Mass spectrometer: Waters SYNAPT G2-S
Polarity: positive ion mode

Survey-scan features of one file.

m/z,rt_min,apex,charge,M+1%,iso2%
133.032,1.00,2.7e3,-,-,-
149.071,1.00,2.5e3,-,-,-
215.139,1.00,2.3e3,-,-,-
194.081,1.00,2.2e3,-,-,-
198.075,1.00,2.2e3,-,-,-
817.332,1.00,1.3e3,-,-,-
261.054,1.00,1.0e3,-,-,-
230.101,1.00,8.1e2,-,-,-
371.058,1.00,6.2e2,-,-,-
171.064,1.00,5.4e2,-,-,-
132.045,1.00,4.3e2,-,-,-
259.165,1.01,3.5e3,-,-,-
244.155,1.01,3.0e3,-,-,-
104.071,1.01,2.7e3,-,-,-
343.063,1.01,2.6e3,-,-,-
210.076,1.01,1.9e3,-,-,-
311.134,1.01,1.7e3,-,-,-
359.037,1.01,1.4e3,-,-,-
180.088,1.01,1.4e3,-,-,-
270.096,1.01,1.3e3,-,-,-
132.103,1.01,1.3e3,-,-,-
206.103,1.01,1.0e3,-,-,-
142.098,1.01,6.2e2,-,-,-
172.097,1.03,7.3e3,-,-,-
130.086,1.03,6.9e3,1,5,-
126.092,1.03,4.4e3,-,-,-
225.123,1.03,3.9e3,-,-,-
289.115,1.03,3.0e3,-,-,-
154.086,1.03,3.0e3,-,-,-
249.123,1.03,2.4e3,-,-,-
270.142,1.03,2.2e3,-,-,-
298.092,1.03,1.3e3,-,-,-
119.035,1.03,1.1e3,-,-,-
179.118,1.03,9.9e2,-,-,-
137.060,1.03,9.7e2,-,-,-
128.108,1.03,6.3e2,-,-,-
179.047,1.03,4.4e2,-,-,-
151.062,1.05,3.9e3,-,-,-
146.060,1.05,3.9e3,-,-,-
237.087,1.05,2.4e3,-,-,-
170.093,1.05,2.3e3,-,-,-
311.123,1.05,1.9e3,-,-,-
286.091,1.05,1.8e3,-,-,-
340.063,1.05,1.7e3,-,-,-
402.144,1.05,1.4e3,-,-,-
332.076,1.05,1.2e3,-,-,-
140.034,1.05,1.1e3,-,-,-
297.108,1.05,1.0e3,-,-,-
314.066,1.05,8.7e2,-,-,-
348.050,1.05,6.5e2,-,-,-
150.055,1.07,6.7e3,-,-,-
346.055,1.07,4.6e3,-,-,-
174.055,1.07,3.3e3,-,-,-
287.074,1.07,2.3e3,-,-,-
495.097,1.07,2.0e3,-,-,-
215.102,1.07,1.7e3,-,-,-
134.027,1.07,1.4e3,-,-,-
303.047,1.07,1.1e3,-,-,-
176.038,1.07,1.0e3,-,-,-
492.255,1.07,9.0e2,-,-,-
145.105,1.07,6.1e2,-,-,-
142.123,1.07,5.9e2,-,-,-
369.041,1.07,5.8e2,-,-,-
214.120,1.07,4.9e2,-,-,-
186.076,1.08,2.7e3,-,-,-
616.256,1.08,2.4e3,-,-,-
144.066,1.08,1.7e3,-,-,-
150.103,1.08,1.2e3,-,-,-
244.081,1.08,4.8e2,-,-,-
196.097,1.11,7.3e3,-,-,-
108.045,1.11,5.7e3,-,-,-
158.082,1.11,4.9e3,-,-,-
110.060,1.11,4.1e3,-,-,-
422.195,1.11,3.7e3,-,-,-
168.065,1.11,3.7e3,-,-,-
132.102,1.11,3.4e3,-,-,-
310.176,1.11,1.4e3,-,-,-
152.071,1.11,1.4e3,-,-,-
291.070,1.11,1.2e3,-,-,-
207.075,1.11,1.2e3,-,-,-
135.056,1.11,8.6e2,-,-,-
319.167,1.11,5.1e2,-,-,-
362.048,1.11,5.0e2,-,-,-
195.076,1.13,5.5e3,-,-,-
343.161,1.13,2.6e3,-,-,-
122.024,1.13,1.9e3,-,-,-
244.129,1.13,1.5e3,-,-,-
143.035,1.13,9.9e2,-,-,-
304.115,1.13,6.9e2,-,-,-
357.092,1.13,6.8e2,-,-,-
114.066,1.15,5.8e3,-,-,-
233.113,1.15,4.7e3,1,15,-
187.108,1.15,3.2e3,-,-,-
191.121,1.15,2.4e3,-,-,-
210.076,1.15,2.2e3,-,-,-
143.082,1.15,1.8e3,-,-,-
283.138,1.15,1.8e3,-,-,-
255.096,1.15,1.4e3,-,-,-
134.060,1.15,1.2e3,-,-,-
251.103,1.15,1.1e3,-,-,-
514.082,1.15,7.7e2,1,49,-
146.081,1.15,7.0e2,-,-,-
263.106,1.15,4.1e2,-,-,-
328.101,1.15,4.0e2,-,-,-
138.019,1.15,3.9e2,-,-,-
359.036,1.16,8.2e3,1,13,-
375.114,1.16,3.1e3,-,-,-
100.076,1.16,2.6e3,-,-,-
126.055,1.16,2.6e3,-,-,-
167.032,1.16,1.6e3,-,-,-
208.100,1.16,1.6e3,-,-,-
198.124,1.16,1.5e3,-,-,-
321.081,1.16,9.3e2,-,-,-
261.144,1.16,9.2e2,-,-,-
224.129,1.16,6.3e2,-,-,-
230.102,1.16,5.2e2,-,-,-
199.108,1.18,8.3e3,-,-,-
148.040,1.18,7.0e3,-,-,-
115.087,1.18,4.1e3,-,-,-
255.074,1.18,4.1e3,-,-,-
200.104,1.18,3.8e3,-,-,-
258.133,1.18,3.4e3,-,-,-
230.138,1.18,2.1e3,1,21,-
212.053,1.18,1.8e3,-,-,-
171.113,1.18,1.7e3,-,-,-
302.067,1.18,1.5e3,-,-,-
243.072,1.18,1.5e3,-,-,-
139.087,1.18,1.4e3,-,-,-
243.146,1.18,8.9e2,-,-,-
155.119,1.18,7.6e2,-,-,-
260.196,1.18,5.3e2,-,-,-
325.099,1.18,5.3e2,-,-,-
160.097,1.20,8.6e3,-,-,-
157.097,1.20,8.5e3,-,-,-
175.108,1.20,6.8e3,-,-,-
209.129,1.20,6.6e3,-,-,-
215.139,1.20,4.8e3,-,-,-
182.080,1.20,4.6e3,-,-,-
313.151,1.20,3.6e3,-,-,-
347.156,1.20,2.3e3,-,-,-
382.150,1.20,2.2e3,1,28,-
158.118,1.20,2.0e3,-,-,-
242.113,1.20,1.8e3,-,-,-
129.102,1.20,1.6e3,-,-,-
483.121,1.20,1.5e3,-,-,-
146.060,1.20,1.5e3,-,-,-
124.076,1.20,1.2e3,-,-,-
221.081,1.20,1.2e3,-,-,-
453.079,1.20,1.1e3,-,-,-
198.088,1.20,1.0e3,-,-,-
237.087,1.20,9.7e2,-,-,-
202.119,1.20,9.5e2,-,-,-
449.230,1.20,9.5e2,-,-,-
253.082,1.20,8.9e2,-,-,-
230.078,1.20,8.8e2,-,-,-
302.136,1.20,7.7e2,-,-,-
501.230,1.20,7.7e2,-,-,-
204.123,1.20,7.5e2,-,-,-
295.165,1.20,7.2e2,-,-,-
119.017,1.20,6.6e2,-,-,-
318.040,1.20,6.5e2,-,-,-
312.118,1.20,4.3e2,-,-,-
222.080,1.21,8.1e3,-,-,-
205.053,1.21,7.5e3,-,-,-
198.075,1.21,6.0e3,-,-,-
152.035,1.21,4.4e3,-,-,-
147.046,1.21,3.5e3,-,-,-
152.057,1.21,2.5e3,-,-,-
294.154,1.21,2.3e3,-,-,-
156.113,1.21,2.0e3,-,-,-
137.060,1.21,1.9e3,-,-,-
170.045,1.21,1.0e3,-,-,-
284.123,1.21,7.5e2,-,-,-
358.111,1.21,5.6e2,-,-,-
197.081,1.21,5.0e2,-,-,-
288.102,1.21,4.3e2,-,-,-
265.085,1.23,6.3e3,-,-,-
184.108,1.23,3.2e3,-,-,-
343.161,1.23,3.1e3,-,-,-
348.129,1.23,2.2e3,-,-,-
240.086,1.23,2.0e3,-,-,-
169.050,1.23,2.0e3,-,-,-
218.103,1.23,1.7e3,-,-,-
171.077,1.23,1.3e3,-,-,-
169.061,1.23,1.0e3,-,-,-
116.976,1.23,4.8e2,-,-,-
301.139,1.25,5.5e3,-,-,-
230.114,1.25,4.1e3,-,-,-
237.124,1.25,3.9e3,-,-,-
137.046,1.25,1.9e3,-,-,-
219.112,1.25,1.3e3,-,-,-
240.123,1.25,1.3e3,-,-,-
294.109,1.25,9.4e2,-,-,-
477.740,1.25,8.7e2,-,-,-
299.137,1.25,7.2e2,-,-,-
170.095,1.25,4.8e2,-,-,-
182.067,1.25,4.0e2,-,-,-
215.102,1.27,8.9e3,-,-,-
122.025,1.27,8.2e3,-,-,-
128.071,1.27,7.6e3,-,-,-
175.087,1.27,6.8e3,-,-,-
212.103,1.27,6.7e3,-,-,-
173.092,1.27,5.9e3,-,-,-
289.048,1.27,5.5e3,-,-,-
243.043,1.27,4.4e3,-,-,-
127.087,1.27,4.4e3,-,-,-
307.059,1.27,4.2e3,-,-,-
265.154,1.27,2.4e3,-,-,-
149.071,1.27,1.9e3,-,-,-
261.053,1.27,1.7e3,-,-,-
214.017,1.27,1.6e3,-,-,-
166.098,1.27,1.6e3,-,-,-
133.050,1.27,1.1e3,-,-,-
115.039,1.27,8.4e2,-,-,-
273.096,1.27,5.8e2,-,-,-
290.123,1.27,4.4e2,-,-,-
438.196,1.28,8.6e3,1,19,-
260.149,1.28,8.3e3,-,-,-
456.207,1.28,4.5e3,1,21,-
168.066,1.28,3.2e3,-,-,-
333.112,1.28,3.1e3,-,-,-
600.261,1.28,1.5e3,-,-,-
186.021,1.28,1.4e3,-,-,-
181.134,1.28,9.0e2,-,-,-
210.074,1.28,7.9e2,-,-,-
259.138,1.28,6.6e2,-,-,-
478.192,1.28,5.1e2,-,-,-
578.266,1.30,3.9e3,-,-,-
162.022,1.30,3.2e3,-,-,-
167.118,1.30,1.9e3,-,-,-
414.198,1.30,1.7e3,-,-,-
341.047,1.30,1.0e3,-,-,-
384.188,1.30,8.5e2,-,-,-
315.167,1.30,7.8e2,-,-,-
245.058,1.30,4.7e2,-,-,-
226.069,1.32,6.1e3,-,-,-
339.068,1.32,1.4e3,-,-,-
121.065,1.32,1.3e3,-,-,-
114.055,1.32,8.5e2,-,-,-
162.055,1.33,8.7e3,-,-,-
198.076,1.33,7.0e3,-,-,-
160.076,1.33,6.6e3,-,-,-
136.076,1.33,6.1e3,-,-,-
226.119,1.33,5.6e3,-,-,-
233.113,1.33,4.9e3,-,-,-
293.114,1.33,4.1e3,-,-,-
195.077,1.33,3.9e3,-,-,-
272.124,1.33,3.7e3,-,-,-
187.108,1.33,3.5e3,-,-,-
134.060,1.33,3.3e3,-,-,-
180.066,1.33,3.2e3,-,-,-
119.050,1.33,2.7e3,-,-,-
160.097,1.33,2.6e3,-,-,-
188.092,1.33,2.3e3,-,-,-
228.086,1.33,1.9e3,-,-,-
316.139,1.33,1.7e3,-,-,-
289.087,1.33,1.7e3,-,-,-
412.083,1.33,1.0e3,-,-,-
177.066,1.33,1.0e3,-,-,-
149.107,1.33,9.1e2,-,-,-
174.149,1.35,5.1e3,-,-,-
265.085,1.35,4.4e3,-,-,-
399.125,1.35,3.2e3,-,-,-
145.050,1.35,2.2e3,-,-,-
244.129,1.35,1.9e3,-,-,-
147.045,1.35,1.8e3,-,-,-
177.055,1.35,1.7e3,-,-,-
327.166,1.35,1.6e3,-,-,-
219.078,1.35,1.4e3,-,-,-
357.178,1.35,1.2e3,-,-,-
241.082,1.35,1.2e3,-,-,-
308.135,1.35,9.3e2,-,-,-
252.087,1.35,8.5e2,-,-,-
217.063,1.35,7.6e2,-,-,-
217.118,1.38,7.4e3,-,-,-
584.267,1.38,6.3e3,-,-,-
251.102,1.38,5.3e3,-,-,-
167.082,1.38,4.8e3,-,-,-
198.113,1.38,3.5e3,-,-,-
185.092,1.38,2.6e3,-,-,-
191.082,1.38,2.5e3,-,-,-
130.087,1.38,2.5e3,-,-,-
286.175,1.38,2.3e3,-,-,-
171.113,1.38,2.2e3,-,-,-
241.119,1.38,1.9e3,-,-,-
129.103,1.38,1.8e3,-,-,-
313.151,1.38,1.4e3,-,-,-
109.028,1.38,1.4e3,-,-,-
123.056,1.38,1.0e3,-,-,-
148.076,1.38,9.1e2,-,-,-
353.135,1.38,7.8e2,-,-,-
511.250,1.40,8.7e3,-,-,-
136.062,1.40,7.9e3,-,-,-
282.146,1.40,7.7e3,-,-,-
210.076,1.40,6.8e3,-,-,-
196.097,1.40,5.8e3,-,-,-
124.076,1.40,3.9e3,-,-,-
174.092,1.40,3.5e3,-,-,-
310.176,1.40,3.1e3,-,-,-
167.071,1.40,2.7e3,-,-,-
216.087,1.40,2.7e3,-,-,-
382.113,1.40,2.3e3,-,-,-
249.090,1.40,2.0e3,-,-,-
144.047,1.40,1.7e3,-,-,-
266.104,1.40,1.4e3,-,-,-
214.119,1.40,1.3e3,-,-,-
247.075,1.40,1.2e3,-,-,-
342.164,1.40,9.8e2,-,-,-
169.134,1.40,8.7e2,-,-,-
298.139,1.40,6.1e2,-,-,-
422.201,1.40,5.9e2,-,-,-
598.281,1.41,6.7e3,-,-,-
268.165,1.41,6.2e3,-,-,-
118.086,1.41,5.7e3,-,-,-
553.261,1.41,4.2e3,-,-,-
170.082,1.41,4.1e3,-,-,-
230.102,1.41,4.0e3,-,-,-
243.043,1.41,3.7e3,-,-,-
272.112,1.41,3.2e3,-,-,-
136.039,1.41,3.1e3,-,-,-
190.053,1.41,2.5e3,-,-,-
301.084,1.41,2.3e3,-,-,-
198.124,1.41,2.3e3,-,-,-
271.038,1.41,2.2e3,-,-,-
279.095,1.41,2.2e3,-,-,-
383.191,1.41,1.7e3,-,-,-
168.102,1.41,1.5e3,-,-,-
236.066,1.41,1.4e3,-,-,-
375.176,1.41,9.8e2,-,-,-
163.087,1.43,7.1e3,-,-,-
212.091,1.43,5.8e3,-,-,-
150.058,1.43,5.8e3,-,-,-
211.108,1.43,4.3e3,-,-,-
213.087,1.43,4.1e3,-,-,-
179.049,1.43,3.6e3,-,-,-
247.108,1.43,3.5e3,-,-,-
215.139,1.43,3.3e3,-,-,-
257.114,1.43,3.0e3,-,-,-
349.140,1.43,2.0e3,-,-,-
476.188,1.43,1.6e3,-,-,-
336.120,1.43,1.5e3,-,-,-
156.079,1.43,1.0e3,-,-,-
240.135,1.43,6.6e2,-,-,-
171.065,1.45,8.8e3,-,-,-
189.123,1.45,8.5e3,-,-,-
311.074,1.45,8.2e3,-,-,-
178.050,1.45,8.2e3,-,-,-
290.150,1.45,7.6e3,-,-,-
160.042,1.45,6.2e3,-,-,-
180.102,1.45,4.4e3,-,-,-
296.160,1.45,3.7e3,-,-,-
122.060,1.45,2.8e3,-,-,-
324.191,1.45,2.7e3,-,-,-
245.096,1.45,2.2e3,-,-,-
307.128,1.45,2.1e3,-,-,-
111.044,1.45,1.6e3,-,-,-
261.089,1.45,1.5e3,-,-,-
130.066,1.45,1.3e3,-,-,-
341.134,1.45,7.0e2,-,-,-
261.144,1.47,8.2e3,-,-,-
156.102,1.47,8.0e3,-,-,-
328.139,1.47,5.7e3,-,-,-
292.118,1.47,5.5e3,-,-,-
311.160,1.47,5.0e3,-,-,-
204.068,1.47,4.3e3,-,-,-
178.086,1.47,3.9e3,-,-,-
322.176,1.47,3.2e3,-,-,-
264.123,1.47,3.1e3,-,-,-
221.128,1.47,2.8e3,-,-,-
312.157,1.47,2.8e3,-,-,-
222.078,1.47,2.6e3,-,-,-
317.081,1.47,2.5e3,-,-,-
214.107,1.47,2.2e3,-,-,-
408.186,1.47,2.1e3,-,-,-
223.108,1.47,2.1e3,-,-,-
200.092,1.47,2.0e3,-,-,-
357.213,1.47,1.8e3,-,-,-
356.133,1.47,1.4e3,-,-,-
284.110,1.47,1.3e3,-,-,-
290.114,1.47,1.1e3,-,-,-
275.069,1.47,1.1e3,-,-,-
375.223,1.48,6.8e3,-,-,-
209.092,1.48,6.5e3,-,-,-
271.129,1.48,6.5e3,-,-,-
334.185,1.48,5.6e3,-,-,-
194.117,1.48,5.3e3,-,-,-
190.087,1.48,4.8e3,-,-,-
126.055,1.48,4.6e3,-,-,-
164.071,1.48,4.1e3,-,-,-
256.118,1.48,3.5e3,-,-,-
180.067,1.48,3.1e3,-,-,-
262.164,1.48,2.3e3,-,-,-
139.039,1.48,2.0e3,-,-,-
182.118,1.48,1.6e3,-,-,-
328.151,1.48,1.6e3,-,-,-
298.175,1.48,1.5e3,-,-,-
175.087,1.48,1.2e3,-,-,-
183.065,1.50,6.8e3,-,-,-
225.124,1.50,6.5e3,-,-,-
268.118,1.50,6.5e3,-,-,-
